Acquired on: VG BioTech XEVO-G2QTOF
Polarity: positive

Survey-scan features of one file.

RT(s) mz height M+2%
241 465.097 6.1e2 -
242 611.151 5.4e2 -
242 373.138 4.0e2 -
242 777.259 5.4e2 -
242 158.002 4.9e2 -
242 181.122 3.6e2 -
242 169.977 4.3e2 -
242 341.072 3.6e2 -
243 449.102 7.1e2 -
243 169.980 3.7e2 -
243 572.271 5.7e2 -
243 227.184 4.9e2 -
243 128.950 4.6e2 -
243 733.922 5.7e2 -
244 733.719 4.8e2 -
244 734.321 5.9e2 -
244 777.265 4.6e2 -
244 734.121 6.7e2 -
244 917.403 5.6e2 -
244 272.541 4.6e2 -
244 518.015 5.5e2 -
244 503.058 6.3e2 -
244 917.147 5.0e2 -
244 658.001 3.6e2 -
244 503.052 5.2e2 -
245 733.726 5.1e2 -
245 916.893 4.5e2 -
245 468.107 4.4e2 -
245 1070.344 4.7e2 -
245 227.165 5.1e2 -
245 588.265 4.1e2 -
245 913.190 4.5e2 -
245 302.036 4.4e2 -
245 1070.364 7.4e2 -
245 182.985 5.3e2 -
245 917.163 4.1e2 -
246 301.042 4.5e2 -
246 608.279 7.5e2 -
246 271.632 4.4e2 -
246 447.097 5.6e2 -
246 448.095 7.8e2 -
246 209.154 7.3e2 -
246 1346.298 4.1e2 -
246 734.117 3.8e2 -
247 285.037 7.9e2 -
247 227.161 3.7e2 -
247 110.019 7.9e2 -
247 133.101 5.6e2 -
247 1345.300 4.6e2 -
247 608.276 4.8e2 -
247 951.135 4.5e2 -
247 544.052 3.8e2 -
247 371.208 3.7e2 -
248 285.040 9.2e2 -
248 209.154 7.6e2 -
248 182.983 4.5e2 -
248 450.067 3.8e2 -
248 666.225 4.9e2 -
248 666.209 3.9e2 -
248 950.104 4.0e2 -
248 130.963 3.7e2 -
249 899.217 7.0e2 -
249 449.046 5.7e2 -
249 666.218 4.3e2 -
249 821.290 4.7e2 -
250 447.088 5.9e2 -
250 193.159 9.7e2 -
250 839.299 4.1e2 -
250 447.097 6.8e2 -
251 595.179 8.2e2 -
251 671.169 6.1e2 -
251 442.219 3.6e2 -
252 110.021 4.7e2 -
252 315.134 7.4e2 -
252 653.163 5.2e2 -
252 582.219 4.0e2 -
252 613.200 6.9e2 -
252 582.205 5.9e2 -
252 315.131 5.1e2 -
252 835.283 1.0e3 -
253 315.136 7.0e2 -
253 613.186 6.7e2 -
253 158.005 3.7e2 -
253 304.048 3.8e2 -
253 233.116 8.0e2 -
253 163.112 5.2e2 -
253 205.123 4.6e2 -
253 666.210 3.9e2 -
253 636.249 5.1e2 -
253 169.977 4.3e2 -
253 304.052 4.1e2 -
254 583.205 4.0e2 -
254 301.029 6.7e2 -
254 301.034 7.2e2 -
254 112.017 3.6e2 -
254 527.192 5.0e2 -
254 636.237 4.3e2 -
255 625.162 9.9e2 -
255 287.054 8.4e2 -
255 302.040 4.5e2 -
